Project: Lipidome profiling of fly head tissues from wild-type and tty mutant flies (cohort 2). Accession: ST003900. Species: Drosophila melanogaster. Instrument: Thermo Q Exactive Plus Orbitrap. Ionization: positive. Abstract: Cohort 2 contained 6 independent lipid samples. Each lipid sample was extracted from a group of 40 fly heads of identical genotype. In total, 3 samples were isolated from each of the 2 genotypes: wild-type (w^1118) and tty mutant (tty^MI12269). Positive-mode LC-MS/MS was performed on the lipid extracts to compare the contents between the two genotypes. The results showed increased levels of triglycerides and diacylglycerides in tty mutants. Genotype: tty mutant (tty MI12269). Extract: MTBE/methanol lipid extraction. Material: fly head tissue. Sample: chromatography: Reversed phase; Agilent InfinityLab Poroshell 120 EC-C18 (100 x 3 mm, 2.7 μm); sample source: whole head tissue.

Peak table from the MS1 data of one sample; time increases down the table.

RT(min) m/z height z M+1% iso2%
8.43 501.374 2.7e5 - - -
8.43 696.946 2.2e5 2 46 -
8.43 365.208 1.9e5 - - -
8.43 673.448 1.9e5 - - -
8.43 484.347 1.6e5 - - -
8.43 353.309 1.3e5 - - -
8.43 481.171 1.3e5 - - -
8.44 712.471 2.0e5 - - -
8.44 615.333 4.8e5 - - -
8.44 481.180 2.0e5 - - -
8.45 620.288 1.1e6 - - -
8.45 500.370 8.2e5 - - -
8.45 711.468 7.9e5 2 56 -
8.45 658.472 5.1e5 1 39 -
8.45 435.314 4.0e5 - - -
8.45 659.396 3.8e5 - - -
8.45 464.348 3.4e5 - - -
8.45 862.608 3.3e5 - - -
8.45 392.263 2.7e5 - - -
8.45 765.399 2.1e5 - - -
8.45 689.523 2.1e5 - - -
8.45 514.290 1.8e5 - - -
8.45 381.256 1.8e5 - - -
8.45 364.229 1.8e5 - - -
8.45 451.334 1.5e5 - - -
8.45 893.419 1.4e5 1 52 -
8.45 524.349 1.4e5 - - -
8.46 405.185 1.4e6 1 23 -
8.46 599.309 5.6e5 1 21 -
8.46 644.493 5.2e5 1 43 -
8.46 487.358 3.3e5 - - -
8.46 759.391 2.1e5 - - -
8.46 525.290 2.0e5 - - -
8.46 455.216 1.9e5 - - -
8.46 651.222 1.4e5 - - -
8.47 546.270 2.6e5 - - -
8.47 440.321 1.8e5 - - -
8.47 335.125 1.3e5 - - -
8.49 363.228 1.1e6 - - -
8.49 689.454 5.4e5 1 46 -
8.49 480.308 5.2e5 1 29 -
8.49 818.582 4.8e5 - - -
8.49 581.298 4.5e5 - - -
8.49 629.422 3.8e5 1 42 -
8.49 615.370 3.3e5 1 30 -
8.49 621.290 3.0e5 - - -
8.49 738.462 2.4e5 1 58 -
8.49 367.267 2.3e5 - - -
8.49 662.358 2.1e5 - - -
8.49 545.329 2.0e5 - - -
8.49 781.446 1.9e5 - - -
8.49 378.825 1.9e5 - - -
8.49 696.444 1.8e5 - - -
8.49 488.192 1.4e5 - - -
8.50 420.295 2.9e5 1 21 -
8.50 588.228 2.4e5 - - -
8.50 317.114 2.0e5 - - -
8.50 584.400 1.6e5 - - -
8.51 502.290 2.0e5 - - -
8.51 576.201 1.8e5 - - -
8.51 669.919 1.3e5 - - -
8.51 409.234 8.6e5 - - -
8.51 450.261 5.7e5 1 25 -
8.51 433.234 5.3e5 - - -
8.51 487.188 4.9e5 - - -
8.51 401.175 3.1e5 - - -
8.51 660.400 1.9e5 - - -
8.51 630.907 1.7e5 - - -
8.51 469.403 1.4e5 - - -
8.52 488.357 1.3e6 - - -
8.52 366.263 1.1e6 - - -
8.52 774.556 9.8e5 1 39 -
8.52 566.246 7.8e5 1 25 -
8.52 600.467 7.5e5 1 31 -
8.52 614.446 6.3e5 1 31 -
8.52 493.312 5.5e5 1 21 -
8.52 689.956 5.2e5 - - -
8.52 560.229 4.8e5 1 30 -
8.52 661.355 4.5e5 - - -
8.52 380.279 4.3e5 - - -
8.52 610.415 4.0e5 1 36 -
8.52 819.585 3.6e5 - - -
8.52 431.216 3.1e5 - - -
8.52 645.930 3.0e5 - - -
8.52 389.111 2.4e5 - - -
8.52 1118.577 1.8e5 - - -
8.52 392.290 1.8e5 - - -
8.52 697.318 1.7e5 - - -
8.52 344.225 1.6e5 - - -
8.52 393.308 1.6e5 - - -
8.52 647.906 1.5e5 - - -
8.52 383.144 1.5e5 - - -
8.53 667.441 5.4e5 2 80 -
8.53 324.216 2.2e5 - - -
8.53 411.093 1.4e5 - - -
8.54 471.271 2.2e5 - - -
8.55 489.361 3.2e5 1 27 -
8.55 330.336 3.2e5 - - -
8.55 540.373 2.2e5 - - -
8.55 668.445 1.7e5 - - -
8.55 652.418 1.7e5 - - -
8.55 1043.556 1.5e5 - - -
8.56 623.917 2.5e5 - - -
8.56 532.272 1.6e5 - - -
8.57 570.420 7.4e5 1 38 -
8.57 438.261 3.0e5 - - -
8.57 608.392 1.4e5 2 52 -
8.58 491.276 8.1e5 1 31 -
8.58 531.269 6.2e5 - - -
8.58 556.441 6.1e5 1 33 -
8.58 645.428 5.3e5 1 32 -
8.58 339.157 4.3e5 - - -
8.58 623.415 3.8e5 - - -
8.58 526.313 3.3e5 - - -
8.58 391.224 3.2e5 1 27 -
8.58 601.402 3.0e5 - - -
8.58 419.274 2.7e5 - - -
8.58 473.265 2.4e5 - - -
8.58 410.238 2.1e5 - - -
8.58 571.344 1.9e5 - - -
8.58 496.347 1.8e5 - - -
8.58 510.282 1.7e5 - - -
8.58 575.376 1.6e5 - - -
8.58 420.270 1.5e5 - - -
8.58 483.418 1.5e5 - - -
8.58 725.465 1.4e5 - - -
8.58 332.315 1.3e5 - - -
8.60 438.357 3.0e5 - - -
8.60 566.389 2.0e5 - - -
8.61 444.331 7.5e5 - - -
8.61 506.264 4.0e5 - - -
8.61 601.904 2.3e5 - - -
8.61 387.329 1.8e5 - - -
8.62 321.203 1.9e5 - - -
8.62 311.219 1.4e5 - - -
8.63 526.394 8.7e5 1 34 -
8.63 449.287 4.1e5 - - -
8.63 319.224 2.7e5 - - -
8.63 501.302 2.7e5 - - -
8.63 445.335 2.4e5 - - -
8.63 429.282 2.1e5 - - -
8.63 527.317 1.7e5 - - -
8.64 335.258 4.7e5 1 25 -
8.64 391.331 1.3e5 - - -
8.66 531.349 2.6e5 1 27 -
8.67 595.284 1.0e6 1 25 -
8.67 512.415 5.3e5 - - -
8.67 449.246 3.8e5 - - -
8.67 327.250 1.7e5 - - -
8.68 386.326 3.0e5 - - -
8.68 452.321 2.0e5 - - -
8.68 579.891 1.5e5 - - -
8.69 470.225 2.2e5 - - -
8.69 557.376 1.7e5 2 64 -
8.70 482.368 1.2e6 - - -
8.70 687.507 7.1e5 - - -
8.70 327.336 5.8e5 1 20 -
8.70 556.279 5.2e5 - - -
8.70 542.312 4.7e5 - - -
8.70 400.305 4.2e5 1 27 -
8.70 457.276 2.9e5 - - -
8.70 408.250 2.3e5 - - -
8.70 513.419 1.7e5 - - -
8.70 379.206 3.1e5 - - -
8.70 535.363 1.5e5 - - -
8.71 524.229 1.5e5 - - -
8.73 311.257 1.3e6 1 20 -
8.73 499.285 7.7e5 - - -
8.73 571.416 7.3e5 1 33 -
8.73 574.306 6.7e5 1 20 -
8.73 359.272 5.9e5 - - -
8.73 483.371 3.2e5 - - -
8.73 405.260 3.1e5 - - -
8.73 385.255 2.3e5 - - -
8.73 570.384 1.5e5 - - -
8.74 392.339 2.8e5 - - -
8.75 314.180 3.6e5 - - -
8.76 341.229 2.2e5 - - -
8.76 341.352 1.9e5 - - -
8.76 446.324 7.1e5 1 27 -
8.76 487.324 6.5e5 - - -
8.76 574.244 3.3e5 1 34 -
8.76 413.250 3.2e5 - - -
8.76 548.371 2.1e5 2 48 -
8.76 500.287 2.0e5 - - -
8.76 644.482 2.0e5 - - -
8.76 394.329 1.8e5 - - -
8.76 402.357 1.7e5 - - -
8.76 315.175 1.7e5 - - -
8.76 691.459 1.4e5 - - -
8.77 409.288 3.7e5 1 23 -
8.77 458.265 3.3e5 - - -
8.77 356.246 2.6e5 - - -
8.77 602.243 2.0e5 - - -
8.78 520.240 9.7e5 1 35 -
8.78 468.389 5.0e5 1 29 -
8.78 514.232 3.8e5 - - -
8.78 558.267 3.2e5 - - -
8.78 327.229 2.2e5 - - -
8.78 557.283 1.7e5 - - -
8.78 516.807 1.6e5 - - -
8.78 596.226 1.5e5 - - -
8.78 338.107 1.4e5 - - -
8.78 614.273 1.3e5 - - -
8.78 360.275 1.3e5 - - -
8.79 951.546 1.2e6 1 56 -
8.79 438.342 1.2e6 1 29 -
8.79 443.297 1.0e6 - - -
8.79 991.575 7.5e5 - - -
8.79 497.332 6.6e5 - - -
8.79 969.593 4.8e5 - - -
8.79 1010.625 4.4e5 - - -
8.79 436.253 4.2e5 - - -
8.79 507.268 2.9e5 1 29 -
8.79 901.530 2.8e5 1 45 -
8.79 514.224 2.8e5 - - -
8.79 526.358 2.7e5 2 52 -
8.79 647.433 2.1e5 - - -
8.79 655.315 2.0e5 1 45 -
8.79 974.531 1.8e5 - - -
8.79 408.295 1.7e5 - - -
8.79 413.345 1.7e5 - - -
8.79 495.250 1.6e5 - - -
8.79 1033.621 1.6e5 1 61 -
8.79 600.457 1.6e5 - - -
8.79 473.344 1.4e5 - - -
8.80 592.291 5.1e5 1 30 -
8.80 680.311 1.4e5 - - -
8.81 504.273 2.6e5 - - -
8.81 643.282 1.6e5 - - -
8.81 876.519 1.4e5 - - -
8.82 412.341 6.0e5 - - -
8.82 360.362 4.1e5 - - -
8.82 970.596 3.0e5 1 39 -
8.82 356.279 2.3e5 - - -
8.82 953.551 1.9e5 - - -
8.82 973.527 1.5e5 - - -
8.83 457.232 5.6e5 - - -
8.83 553.372 3.0e5 - - -
8.83 449.266 2.3e5 - - -
8.83 530.195 2.3e5 - - -
8.83 608.263 2.0e5 - - -
8.83 534.286 1.6e5 - - -
8.83 468.280 1.5e5 - - -
8.83 1074.587 1.5e5 - - -
8.83 459.270 1.3e5 - - -
8.83 1013.556 1.4e5 - - -
8.84 504.344 2.7e5 2 62 -
8.84 534.277 2.3e5 - - -
8.85 485.287 1.3e6 1 27 -
8.85 621.300 1.2e6 - - -
8.85 317.208 7.6e5 1 19 -
8.85 312.253 5.3e5 - - -
8.85 467.277 5.0e5 - - -
8.85 414.357 3.6e5 1 39 -
8.85 400.274 3.4e5 - - -
8.85 616.344 2.9e5 - - -
8.85 987.639 2.8e5 1 61 -
8.85 999.567 2.8e5 - - -
8.85 576.313 2.4e5 1 49 -
8.85 356.352 2.4e5 - - -
8.85 377.289 2.3e5 - - -
8.85 603.407 2.2e5 - - -
8.85 496.420 1.9e5 - - -
8.85 392.352 1.9e5 - - -
8.85 372.347 1.7e5 - - -
8.85 464.393 1.7e5 - - -
8.85 990.655 1.7e5 - - -
8.85 554.389 1.7e5 - - -
8.85 877.529 1.6e5 - - -
8.85 406.367 1.5e5 - - -
8.85 973.551 1.4e5 - - -
8.85 458.235 1.4e5 - - -
8.85 664.429 1.4e5 - - -
8.85 367.245 1.3e5 - - -
8.86 339.289 6.2e5 - - -
8.86 351.250 4.4e5 - - -
8.86 417.239 4.4e5 1 33 -
8.86 424.362 3.8e5 - - -
8.86 992.578 3.6e5 - - -
8.86 320.315 2.4e5 - - -
8.86 369.224 2.2e5 - - -
8.86 699.183 2.1e5 - - -
8.86 361.365 1.8e5 - - -
8.87 678.253 5.4e5 - - -
8.87 949.527 3.5e5 - - -
8.87 361.234 1.6e5 - - -
8.87 989.556 1.5e5 - - -
8.88 1000.569 1.5e5 - - -
8.88 630.245 1.4e5 - - -
8.89 967.574 1.3e6 1 48 -
8.89 394.316 1.0e6 1 24 -
8.89 1009.621 7.0e5 - - -
8.89 946.596 2.1e5 - - -
8.89 483.250 1.7e5 - - -
8.89 647.340 1.5e5 - - -
8.89 385.288 1.4e6 - - -
8.89 533.282 1.1e6 - - -
8.89 395.399 1.0e6 1 27 -
8.89 683.209 7.3e5 1 45 9
8.89 622.304 3.5e5 - - -
8.89 1050.587 2.7e5 - - -
8.89 515.262 2.7e5 - - -
8.89 679.257 2.5e5 - - -
8.89 603.314 2.2e5 - - -
8.89 553.397 2.0e5 - - -
8.89 506.273 1.9e5 - - -
8.89 1072.569 1.9e5 - - -
8.89 482.833 1.8e5 - - -
8.89 949.551 1.4e5 - - -
8.89 429.318 1.3e5 - - -
8.89 484.284 1.3e5 - - -
8.89 1011.628 1.3e5 - - -
8.89 990.560 1.3e5 - - -
8.90 925.528 4.4e5 - - -
8.90 497.244 2.9e5 - - -
8.90 532.351 2.9e5 - - -
8.90 435.270 2.8e5 - - -
8.90 471.236 2.5e5 - - -
8.90 491.236 2.3e5 - - -
8.90 950.531 1.9e5 - - -
8.90 947.509 1.9e5 - - -
8.90 408.368 1.7e5 - - -
8.90 998.552 1.7e5 - - -
8.90 490.224 1.6e5 - - -
8.90 576.377 1.6e5 - - -
8.91 945.592 4.2e5 - - -
8.91 534.267 3.2e5 - - -
8.92 975.567 8.0e5 1 52 21
8.92 1035.637 4.9e5 1 50 -
8.92 305.247 4.8e5 - - -
8.92 568.261 3.9e5 - - -
8.92 785.428 3.4e5 - - -
8.92 559.381 2.5e5 - - -
8.92 506.196 2.4e5 - - -
8.92 601.324 2.3e5 - - -
8.92 1013.655 2.2e5 - - -
8.92 505.356 1.9e5 - - -
8.92 471.250 1.9e5 2 43 -
8.92 510.364 1.8e5 - - -
8.92 507.217 1.5e5 - - -
8.93 526.303 1.0e6 - - -
8.93 490.232 5.4e5 - - -
8.93 455.284 5.2e5 - - -
8.93 902.603 3.4e5 - - -
8.93 460.319 2.6e5 2 66 -
8.93 946.629 2.4e5 1 49 -
8.93 539.381 2.0e5 - - -
8.93 325.234 1.7e5 - - -
8.93 420.259 1.5e5 - - -
8.93 329.268 1.4e5 - - -
8.94 496.240 1.0e6 - - -
8.94 434.266 7.4e5 - - -
8.94 578.243 2.2e5 - - -
8.95 547.283 9.1e5 1 20 -
8.95 329.159 6.3e5 - - -
8.95 550.244 6.0e5 1 23 -
8.95 926.531 3.1e5 - - -
8.95 1017.590 1.9e5 - - -
8.95 562.244 1.9e5 - - -
8.95 493.281 1.8e5 - - -
8.95 849.057 1.4e5 - - -
8.95 350.289 7.6e5 1 28 -
8.95 491.340 4.9e5 - - -
8.95 444.299 4.1e5 1 25 -
8.95 997.549 3.1e5 - - -
8.95 386.291 3.0e5 - - -
8.95 448.290 2.5e5 - - -
8.95 903.606 2.3e5 - - -
8.95 380.336 2.3e5 - - -
8.95 527.306 2.2e5 - - -
8.95 407.270 2.1e5 - - -
8.95 364.341 1.9e5 - - -
8.95 572.226 1.9e5 - - -
8.95 886.519 1.8e5 - - -
8.95 559.288 1.7e5 - - -
8.95 492.274 1.5e5 - - -
8.95 786.431 1.4e5 - - -
8.96 449.254 1.7e5 - - -
8.96 463.261 1.6e5 - - -
8.96 457.349 1.4e5 - - -
8.98 858.578 4.2e5 - - -
8.98 827.045 1.6e5 - - -
8.99 511.303 7.9e5 - - -
8.99 504.352 6.5e5 - - -
8.99 488.325 4.5e5 1 21 -
8.99 440.373 3.8e5 - - -
8.99 441.188 3.0e5 - - -
8.99 506.287 2.5e5 - - -
8.99 518.346 2.0e5 - - -
8.99 529.313 1.7e5 2 61 -
9.00 333.263 3.0e5 - - -
9.00 520.279 2.8e5 - - -
9.00 538.313 1.7e5 - - -
9.00 405.238 1.5e5 - - -
9.01 339.193 1.0e6 1 18 -
9.02 556.441 3.9e5 1 44 -
9.02 953.562 3.0e5 1 53 -
9.02 466.337 2.3e5 - - -
9.02 337.321 1.5e5 - - -
